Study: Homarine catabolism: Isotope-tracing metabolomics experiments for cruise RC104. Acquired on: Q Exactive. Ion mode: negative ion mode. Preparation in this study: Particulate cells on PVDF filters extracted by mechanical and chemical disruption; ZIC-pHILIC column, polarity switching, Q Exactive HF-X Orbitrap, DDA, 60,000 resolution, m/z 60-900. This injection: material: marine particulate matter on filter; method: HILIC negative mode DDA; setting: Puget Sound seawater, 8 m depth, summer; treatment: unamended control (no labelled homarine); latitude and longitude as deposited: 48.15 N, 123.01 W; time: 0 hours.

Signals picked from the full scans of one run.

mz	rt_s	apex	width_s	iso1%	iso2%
150.9583	1164	4.5e4	21	-	-
121.0281	1166	2.7e4	14	-	-
269.9015	1166	1.6e4	9	-	-
298.9031	1166	1.5e4	15	-	-
135.0346	1166	1.3e4	15	-	-
166.9514	1167	1.3e4	9	-	-
176.0820	1169	1.5e4	13	-	-
262.4133	1169	1.4e4	23	-	-
99.9244	1169	1.2e4	14	-	-
66.0084	1171	5.3e4	8	-	-
96.9761	1171	3.9e4	324	-	-
159.0301	1171	2.0e4	8	-	-
142.0399	1171	1.9e4	8	-	-
117.0445	1171	1.3e4	53	-	-
266.9197	1171	1.3e4	12	-	-
92.9743	1171	1.2e4	6	-	-
97.0030	1171	1.2e4	15	-	-
304.8860	1172	1.3e4	8	-	-
173.1034	1174	4.5e4	28	-	-
267.9022	1174	1.7e4	17	-	-
122.0710	1174	1.1e4	47	-	-
212.1325	1175	3.0e4	8	-	-
157.0105	1175	1.6e4	13	-	-
264.4117	1175	1.6e4	20	-	-
284.2672	1175	1.1e4	20	-	-
61.0360	1176	4.4e4	11	-	-
235.1207	1176	1.6e4	25	-	-
61.9980	1177	4.1e4	24	-	-
245.9133	1177	2.7e4	14	-	-
61.0016	1177	2.1e4	24	-	-
249.9115	1177	1.7e4	8	-	-
212.2361	1178	3.8e4	14	-	-
61.9979	1178	2.4e4	27	-	-
254.9124	1178	2.0e4	10	-	-
203.9281	1178	1.6e4	21	-	-
176.0568	1178	1.2e4	36	-	-
150.9583	1179	4.9e4	17	-	-
265.9096	1181	1.7e4	23	-	-
326.8749	1181	1.5e4	19	-	-
199.9375	1181	1.3e4	65	-	-
242.9212	1181	1.3e4	22	-	-
220.9158	1182	1.9e4	43	-	-
206.1622	1182	1.6e4	101	-	-
221.1539	1182	1.2e4	22	-	-
131.0350	1183	8.3e4	11	-	-
98.9655	1183	7.1e4	24	-	-
188.0568	1183	1.5e4	8	-	-
118.0033	1183	1.2e4	14	-	-
253.9021	1185	2.3e4	30	-	-
212.0255	1185	1.9e4	33	-	-
141.0002	1186	6.7e4	15	-	-
188.9534	1186	5.7e4	278	-	-
228.0693	1186	1.9e4	70	-	-
250.9220	1186	1.2e4	10	-	-
211.2787	1187	4.7e4	14	-	-
146.0541	1187	1.5e4	29	-	-
61.1149	1188	8.4e4	11	-	-
150.9583	1188	4.7e4	13	-	-
199.1695	1188	1.1e4	13	-	-
211.9122	1189	4.9e4	16	-	-
76.9867	1189	2.9e4	13	-	-
263.9113	1189	2.2e4	24	-	-
155.0451	1189	1.8e4	4	-	-
72.0078	1189	1.3e4	42	-	-
232.9641	1189	1.3e4	14	-	-
125.0707	1189	1.2e4	15	-	-
103.0136	1189	1.1e4	12	-	-
262.9012	1191	2.3e4	54	-	-
157.0106	1191	1.8e4	27	-	-
102.9874	1191	1.7e4	18	-	-
296.8972	1191	1.6e4	29	-	-
210.0775	1191	1.3e4	21	-	-
131.9966	1191	1.3e4	24	-	-
194.9691	1191	1.3e4	24	-	-
208.9491	1192	4.7e4	260	-	-
212.2381	1192	3.1e4	16	-	-
256.2359	1192	1.6e4	70	-	-
149.0539	1192	1.5e4	36	-	-
85.0393	1193	1.5e4	83	-	-
290.9219	1193	1.3e4	36	-	-
123.0300	1193	1.3e4	18	-	-
168.9600	1193	1.2e4	35	-	-
61.0050	1193	1.2e4	12	-	-
131.0350	1195	7.7e4	20	-	-
156.0555	1195	1.5e4	27	-	-
142.0399	1195	1.5e4	38	-	-
225.0886	1195	1.2e4	19	-	-
200.0933	1198	1.4e4	31	-	-
283.8796	1198	1.3e4	18	-	-
121.0281	1199	2.7e4	17	-	-
122.9663	1199	1.6e4	60	-	-
203.0929	1199	1.3e4	13	-	-
232.9642	1199	1.2e4	8	-	-
106.0478	1199	1.1e4	11	-	-
61.0359	1200	3.0e4	36	-	-
204.0881	1200	1.7e4	21	-	-
356.8935	1200	1.3e4	24	-	-
97.0029	1200	1.1e4	11	-	-
214.9329	1201	3.3e4	188	-	-
263.4016	1201	1.8e4	9	-	-
168.0404	1201	1.3e4	19	-	-
212.8741	1203	4.9e4	32	-	-
228.0883	1203	1.6e4	33	-	-
211.2787	1204	4.5e4	15	-	-
121.0282	1204	2.6e4	13	-	-
250.9218	1204	1.8e4	9	-	-
256.8901	1204	1.6e4	121	-	-
340.9159	1204	1.4e4	51	-	-
159.0301	1204	1.2e4	13	-	-
92.9660	1205	2.2e4	13	-	-
191.0931	1205	1.7e4	24	-	-
176.0819	1205	1.6e4	17	-	-
229.9150	1206	1.6e4	13	-	-
304.8859	1206	1.4e4	29	-	-
322.9179	1206	1.3e4	5	-	-
115.0288	1206	1.3e4	15	-	-
117.0445	1206	1.2e4	26	-	-
118.0034	1206	1.1e4	25	-	-
173.9766	1207	2.9e4	73	-	-
135.0346	1207	1.6e4	33	-	-
264.9102	1207	1.5e4	15	-	-
103.9975	1207	1.2e4	20	-	-
146.0348	1209	3.4e4	26	-	-
102.9873	1209	1.6e4	22	-	-
157.0106	1209	1.6e4	11	-	-
338.8954	1209	1.4e4	33	-	-
131.0350	1210	7.0e4	7	-	-
215.0819	1210	1.9e4	34	-	-
271.9003	1210	1.6e4	31	-	-
288.9576	1210	1.6e4	59	-	-
143.0701	1210	1.3e4	15	-	-
183.0667	1210	1.2e4	16	-	-
212.1323	1211	2.7e4	24	-	-
270.0653	1211	1.7e4	37	-	-
212.1230	1213	1.8e4	52	-	-
187.9298	1213	1.3e4	45	-	-
97.0029	1214	1.1e4	18	-	-
211.7862	1214	1.1e4	19	-	-
61.0165	1215	7.1e4	9	-	-
274.9215	1215	1.6e4	27	-	-
306.8995	1215	1.3e4	60	-	-
298.9029	1215	1.2e4	34	-	-
249.9115	1216	1.9e4	19	-	-
212.1103	1216	1.2e4	14	-	-
263.9115	1217	2.5e4	25	51	-
61.0141	1217	2.0e4	12	-	-
212.0256	1217	1.8e4	55	-	-
176.0456	1217	1.6e4	36	-	-
177.0407	1217	1.5e4	43	-	-
121.0588	1217	1.4e4	21	-	-
182.0561	1217	1.3e4	11	-	-
137.0537	1217	1.3e4	51	-	-
168.0404	1217	1.3e4	12	-	-
93.0444	1217	1.2e4	43	-	-
164.0648	1217	1.2e4	22	-	-
262.4133	1217	1.2e4	11	-	-
237.1237	1217	1.1e4	16	-	-
174.0773	1219	1.5e4	6	-	-
157.0104	1219	1.5e4	6	-	-
204.0881	1219	1.5e4	38	-	-
228.9331	1219	1.2e4	10	-	-
201.0772	1220	2.7e4	10	-	-
115.0288	1220	1.7e4	14	-	-
176.0820	1220	1.7e4	30	-	-
172.0506	1220	1.3e4	46	-	-
219.0880	1220	1.2e4	9	-	-
243.0994	1220	1.1e4	11	-	-
90.0084	1222	4.9e4	14	-	-
225.0886	1222	1.6e4	5	-	-
226.0726	1222	1.1e4	12	-	-
61.0167	1223	6.7e4	8	-	-
200.0933	1223	1.5e4	6	-	-
180.0768	1223	1.1e4	11	-	-
106.0478	1224	1.6e4	8	-	-
230.1040	1224	1.4e4	9	-	-
61.0261	1224	1.3e4	9	-	-
200.0568	1224	1.2e4	42	-	-
168.0767	1224	1.2e4	15	-	-
232.9643	1224	1.2e4	11	-	-
66.0084	1225	6.3e4	18	-	-
187.0616	1225	3.8e4	24	-	-
121.0281	1225	2.5e4	11	-	-
107.0366	1225	2.0e4	24	-	-
149.0345	1225	1.5e4	57	-	-
127.0500	1226	3.6e4	29	-	-
241.9227	1226	2.6e4	13	-	-
288.9576	1226	1.8e4	13	-	-
129.0293	1226	1.7e4	22	-	-
242.4230	1226	1.6e4	7	-	-
235.1208	1226	1.1e4	41	-	-
199.1695	1226	1.1e4	41	-	-
316.9009	1228	2.1e4	58	-	-
157.0103	1228	1.7e4	10	-	-
263.4016	1228	1.6e4	18	-	-
61.0256	1228	1.5e4	17	-	-
214.9328	1229	3.3e4	15	-	-
253.9021	1229	2.1e4	35	-	-
246.9121	1229	1.6e4	12	-	-
274.9444	1229	1.6e4	49	-	-
220.9439	1229	1.5e4	25	-	-
61.0364	1230	2.0e4	19	-	-
171.1380	1232	1.9e4	38	-	-
85.0393	1233	1.7e4	10	-	-
85.0030	1233	1.5e4	18	-	-
203.0929	1233	1.5e4	40	-	-
162.0298	1233	1.4e4	37	-	-
72.9918	1233	1.1e4	12	-	-
256.9462	1234	4.6e4	468	-	-
121.0282	1234	2.9e4	13	-	-
212.1321	1234	2.8e4	13	-	-
248.9648	1234	1.9e4	64	-	-
220.9158	1234	1.8e4	56	-	-
356.8937	1234	1.4e4	50	-	-
61.0167	1235	8.1e4	8	-	-
131.9967	1235	1.5e4	22	-	-
322.9180	1235	1.3e4	12	-	-
210.0776	1237	1.4e4	16	-	-
167.0564	1237	1.1e4	15	-	-
187.9298	1238	1.9e4	32	-	-
274.9088	1238	1.8e4	75	-	-
93.0274	1238	1.1e4	17	-	-
117.0445	1238	1.1e4	11	-	-
250.9218	1241	1.7e4	18	-	-
73.0155	1241	1.3e4	29	-	-
143.0351	1241	1.2e4	25	-	-
340.9159	1241	1.2e4	17	-	-
282.8976	1242	1.6e4	7	-	-
262.9115	1242	1.4e4	11	-	-
155.9992	1243	2.7e4	55	-	-
61.0254	1243	1.8e4	22	-	-
154.0862	1243	1.6e4	12	-	-
174.0774	1243	1.3e4	17	-	-
275.9077	1243	1.1e4	12	-	-
212.9272	1245	1.3e4	37	-	-
108.0445	1245	1.1e4	17	-	-
212.8742	1246	5.4e4	16	-	-
211.2789	1246	5.2e4	16	-	-
76.9867	1246	3.3e4	23	-	-
121.0282	1247	2.7e4	17	-	-
125.0707	1247	1.7e4	57	-	-
157.0107	1248	1.6e4	27	-	-
103.0135	1248	1.4e4	21	-	-
273.9248	1248	1.3e4	52	-	-
134.9851	1248	1.1e4	31	-	-
90.9755	1248	1.1e4	51	-	-
97.0029	1250	1.7e4	11	-	-
61.0039	1250	1.4e4	52	-	-
123.0299	1250	1.1e4	8	-	-
160.9533	1251	1.8e4	19	-	-
206.1622	1251	1.6e4	10	-	-
200.9529	1251	1.5e4	21	-	-
256.2359	1251	1.4e4	25	-	-
229.9150	1251	1.3e4	6	-	-
237.1237	1252	1.4e4	19	-	-
338.8953	1253	1.8e4	22	-	-
296.8972	1253	1.5e4	13	-	-
254.9124	1256	2.0e4	44	-	-
114.0547	1256	1.2e4	10	-	-
136.9388	1256	1.2e4	45	-	-
304.8860	1257	1.7e4	24	-	-
136.9782	1257	1.5e4	37	-	-
172.9693	1259	1.3e4	8	-	-
212.0165	1261	4.6e4	41	-	-
212.1324	1261	4.1e4	14	-	-
275.4092	1261	2.2e4	9	-	-
61.0023	1261	1.8e4	98	-	-
96.0441	1261	1.8e4	5	-	-
85.0393	1261	1.7e4	22	-	-
164.0648	1261	1.6e4	11	-	-
298.9030	1261	1.5e4	17	-	-
96.0553	1262	6.2e4	17	-	-
135.0299	1262	4.1e4	13	-	-
211.9112	1262	3.9e4	13	-	-
210.0777	1262	2.9e4	22	-	-
108.0383	1262	2.6e4	29	-	-
146.0541	1262	2.4e4	28	-	-
216.0758	1262	2.2e4	13	-	-
61.0254	1262	2.2e4	16	-	-
200.0932	1262	2.2e4	47	-	-
123.0381	1262	2.1e4	23	-	-
155.0450	1262	1.7e4	15	-	-
106.0476	1262	1.5e4	30	-	-
139.0613	1262	1.4e4	29	-	-
194.9692	1262	1.4e4	7	-	-
219.0881	1262	1.4e4	16	-	-
227.0571	1262	1.3e4	9	-	-
150.9583	1263	5.3e4	75	-	-
211.2793	1263	5.0e4	11	-	-
212.1305	1263	4.4e4	14	-	-
212.0254	1263	2.4e4	19	-	-
257.9470	1263	1.9e4	70	-	-
122.0710	1263	1.5e4	57	-	-
61.0360	1265	4.6e4	30	-	-
283.6358	1265	4.3e4	515	-	-
212.2363	1265	3.5e4	10	-	-
87.0185	1265	2.5e4	14	-	-
283.6309	1265	2.4e4	85	-	-
187.9298	1265	2.2e4	23	-	-
271.9000	1265	1.6e4	16	-	-
112.9979	1265	1.5e4	25	-	-
212.1223	1266	1.9e4	51	-	-
185.0824	1266	1.9e4	32	-	-
183.0667	1266	1.9e4	16	-	-
112.0503	1266	1.3e4	16	-	-
142.9620	1267	2.9e4	31	-	-
162.0774	1267	2.5e4	11	-	-
112.9842	1267	2.3e4	36	-	-
253.9021	1267	2.2e4	12	-	-
149.0538	1267	1.7e4	54	-	-
93.0274	1267	1.6e4	16	-	-
242.4231	1267	1.2e4	6	-	-
137.0708	1269	1.5e4	18	-	-
135.0346	1269	1.3e4	14	-	-
235.1207	1269	1.2e4	16	-	-
141.9652	1270	2.9e4	88	-	-
248.9648	1270	1.9e4	11	-	-
262.9012	1271	2.5e4	23	-	-
228.0693	1271	2.2e4	15	-	-
199.1695	1271	1.2e4	38	-	-
212.0179	1272	4.3e4	18	-	-
274.9216	1272	2.1e4	65	-	-
61.9980	1274	3.5e4	18	-	-
167.0564	1274	1.9e4	18	-	-
283.8795	1274	1.6e4	23	-	-
288.9577	1274	1.6e4	55	-	-
121.0282	1275	3.3e4	18	-	-
215.0820	1275	1.9e4	51	-	-
212.9272	1275	1.4e4	8	-	-
61.0170	1276	6.9e4	11	-	-
146.0963	1276	2.5e4	46	-	-
212.0258	1276	2.2e4	28	-	-
203.9282	1276	2.2e4	141	-	-
165.0183	1276	1.3e4	5	-	-
164.0567	1276	1.2e4	17	-	-
122.0235	1276	1.1e4	15	-	-
156.0553	1278	2.8e4	7	-	-
158.0349	1278	2.1e4	27	-	-
314.8807	1278	1.8e4	77	-	-
282.8974	1278	1.2e4	15	-	-
96.9834	1278	1.2e4	21	-	-
117.0193	1279	3.6e4	40	-	-
188.0568	1279	3.5e4	12	-	-
143.0351	1279	2.4e4	10	-	-
117.0445	1279	2.3e4	14	-	-
72.9918	1279	2.3e4	50	-	-
217.0722	1279	2.1e4	16	-	-
232.0832	1279	2.0e4	39	-	-
225.0886	1279	1.8e4	59	-	-
93.0444	1279	1.8e4	9	-	-
153.0294	1279	1.8e4	27	-	-
190.0612	1279	1.8e4	21	-	-
241.0837	1279	1.8e4	24	-	-
196.0620	1279	1.7e4	7	-	-
176.0648	1279	1.6e4	37	-	-
96.0189	1279	1.6e4	13	-	-
165.0406	1279	1.5e4	15	-	-
189.0408	1279	1.4e4	13	-	-
164.0648	1279	1.4e4	7	-	-
131.0433	1279	1.3e4	20	-	-
195.9466	1279	1.3e4	9	-	-
174.0774	1280	2.2e4	8	-	-
61.0034	1280	2.2e4	14	-	-
147.0551	1280	1.6e4	34	-	-
102.9873	1280	1.4e4	24	-	-
254.9124	1282	1.9e4	22	-	-
146.0461	1282	1.3e4	41	-	-
158.0153	1282	1.3e4	14	-	-
230.9667	1283	3.1e4	46	-	-
61.0046	1283	2.3e4	33	-	-
158.9076	1283	1.7e4	12	-	-
250.9218	1283	1.6e4	14	-	-
256.2358	1283	1.5e4	6	-	-
199.0728	1283	1.5e4	18	-	-
212.1323	1284	3.0e4	11	-	-
121.0030	1284	1.7e4	19	-	-
160.0618	1285	3.1e4	12	-	-
322.9180	1285	2.0e4	6	-	-
207.0881	1285	1.9e4	18	-	-
168.0768	1285	1.8e4	46	-	-
163.0503	1285	1.6e4	29	-	-
135.0381	1285	1.6e4	43	-	-
119.0349	1285	1.4e4	34	-	-
244.0834	1285	1.3e4	15	-	-
132.0384	1285	1.2e4	11	-	-
61.9980	1286	3.9e4	8	-	-
211.9117	1286	3.9e4	10	-	-
156.9073	1286	3.3e4	14	-	-
168.9600	1286	1.8e4	59	-	-
112.9979	1286	1.3e4	13	-	-
83.9928	1286	1.1e4	14	-	-
214.9329	1288	3.5e4	81	-	-
157.0106	1289	1.8e4	11	-	-
151.0694	1289	1.4e4	57	-	-
248.9649	1289	1.4e4	19	-	-
123.6829	1289	1.2e4	94	-	-
82.0478	1289	1.1e4	28	-	-
228.0693	1290	2.1e4	13	-	-
230.1041	1290	1.7e4	29	-	-
220.9439	1290	1.4e4	11	-	-
232.9641	1290	1.3e4	7	-	-
